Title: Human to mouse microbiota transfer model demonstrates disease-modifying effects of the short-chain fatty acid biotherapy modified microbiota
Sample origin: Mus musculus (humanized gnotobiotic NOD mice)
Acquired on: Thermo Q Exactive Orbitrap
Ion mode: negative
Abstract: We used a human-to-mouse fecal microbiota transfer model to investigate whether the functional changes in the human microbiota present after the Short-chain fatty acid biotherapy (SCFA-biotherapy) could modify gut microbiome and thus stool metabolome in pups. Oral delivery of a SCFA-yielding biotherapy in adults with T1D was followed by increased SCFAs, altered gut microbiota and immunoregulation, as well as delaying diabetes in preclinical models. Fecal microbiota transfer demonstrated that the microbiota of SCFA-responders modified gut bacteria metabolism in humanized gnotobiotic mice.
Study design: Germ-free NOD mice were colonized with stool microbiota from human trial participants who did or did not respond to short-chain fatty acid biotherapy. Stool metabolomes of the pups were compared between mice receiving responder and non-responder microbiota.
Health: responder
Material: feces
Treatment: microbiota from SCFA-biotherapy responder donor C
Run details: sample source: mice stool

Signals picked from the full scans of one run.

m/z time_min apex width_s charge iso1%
251.0770 8.77 1.4e6 27 - -
446.2035 8.77 9.0e5 16 - -
463.1743 8.77 3.8e5 12 - -
367.1506 8.77 3.3e5 31 - -
393.1300 8.77 3.0e5 11 - -
153.0389 8.78 6.9e5 17 - -
235.0718 8.78 4.7e5 35 - -
359.1455 8.78 4.7e5 55 - -
182.0820 8.78 4.4e5 31 - -
292.0494 8.78 4.2e5 29 - -
430.1824 8.78 4.1e5 25 - -
238.1081 8.78 3.6e5 47 - -
307.1030 8.78 3.4e5 20 - -
432.1230 8.78 3.4e5 11 - -
313.1401 8.78 3.1e5 4 - -
170.0458 8.78 3.0e5 6 - -
195.0324 8.78 2.6e5 13 - -
99.0449 8.80 8.1e5 24 - -
160.0072 8.80 6.1e5 17 - -
217.0826 8.80 4.7e5 29 - -
312.6118 8.80 4.7e5 45 - -
177.0674 8.80 3.5e5 25 - -
383.0977 8.80 2.9e5 26 - -
215.0924 8.80 2.8e5 12 - -
215.1287 8.80 2.8e5 8 - -
143.0711 8.80 2.6e5 7 - -
206.0458 8.81 1.7e6 16 - -
202.0289 8.81 1.3e6 14 1 24
456.1459 8.81 2.8e5 6 - -
85.0293 8.81 2.8e5 24 - -
443.0897 8.83 6.0e5 14 2 43
317.0333 8.83 5.2e5 25 - -
119.0500 8.83 4.8e5 17 - -
253.1191 8.83 4.0e5 50 - -
412.1243 8.83 3.6e5 68 - -
351.0386 8.83 3.4e5 10 - -
213.0597 8.83 3.1e5 13 - -
428.0846 8.84 1.8e6 19 - -
205.0173 8.84 1.2e6 17 - -
149.0717 8.84 8.9e5 20 - -
